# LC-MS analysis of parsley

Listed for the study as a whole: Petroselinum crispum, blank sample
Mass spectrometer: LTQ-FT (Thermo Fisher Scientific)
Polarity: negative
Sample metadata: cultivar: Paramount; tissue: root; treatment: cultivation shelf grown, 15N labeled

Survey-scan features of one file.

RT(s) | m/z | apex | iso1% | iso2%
2814 | 1029.2175 | 1.3e4 | - | -
2816 | 577.2871 | 4.7e4 | 27 | -
2816 | 719.2192 | 3.1e4 | 38 | -
2816 | 673.2141 | 2.6e4 | 32 | -
2816 | 449.1666 | 1.2e4 | - | -
2817 | 605.1376 | 2.2e4 | 41 | -
2817 | 1337.3814 | 2.2e4 | 75 | 29
2817 | 614.1511 | 1.7e4 | - | -
2817 | 552.7375 | 1.4e4 | - | -
2817 | 690.9177 | 1.4e4 | - | -
2817 | 931.7173 | 1.3e4 | 63 | -
2817 | 1105.3072 | 1.2e4 | - | -
2817 | 747.1080 | 1.2e4 | - | -
2819 | 573.1830 | 3.1e4 | 28 | -
2819 | 1299.2332 | 2.7e4 | 74 | -
2819 | 748.0584 | 1.9e4 | - | -
2819 | 735.2140 | 1.8e4 | 41 | -
2819 | 129.8305 | 1.8e4 | - | -
2819 | 1099.3174 | 1.5e4 | 50 | -
2822 | 1213.2921 | 5.0e4 | 56 | 20
2822 | 1299.7953 | 4.8e4 | 42 | -
2822 | 545.1306 | 4.4e4 | 34 | -
2822 | 649.1597 | 2.7e4 | - | -
2822 | 749.0666 | 2.0e4 | - | -
2822 | 649.1649 | 1.6e4 | - | -
2822 | 690.9291 | 1.5e4 | - | -
2822 | 1083.3220 | 1.4e4 | - | -
2822 | 1381.8129 | 1.3e4 | - | -
2822 | 685.1983 | 1.2e4 | 44 | -
2824 | 1107.2856 | 4.0e4 | 57 | 22
2824 | 931.2166 | 1.6e4 | 50 | -
2824 | 999.2994 | 1.2e4 | - | -
2827 | 647.1826 | 5.3e4 | 29 | -
2827 | 1099.2233 | 2.3e4 | 46 | -
2829 | 593.1878 | 5.6e4 | 37 | -
2829 | 507.0817 | 1.9e4 | - | -
2829 | 529.0296 | 1.3e4 | - | -
2829 | 491.1558 | 1.3e4 | - | -
2831 | 877.2775 | 3.9e4 | 46 | 11
2831 | 801.2617 | 3.4e4 | 39 | -
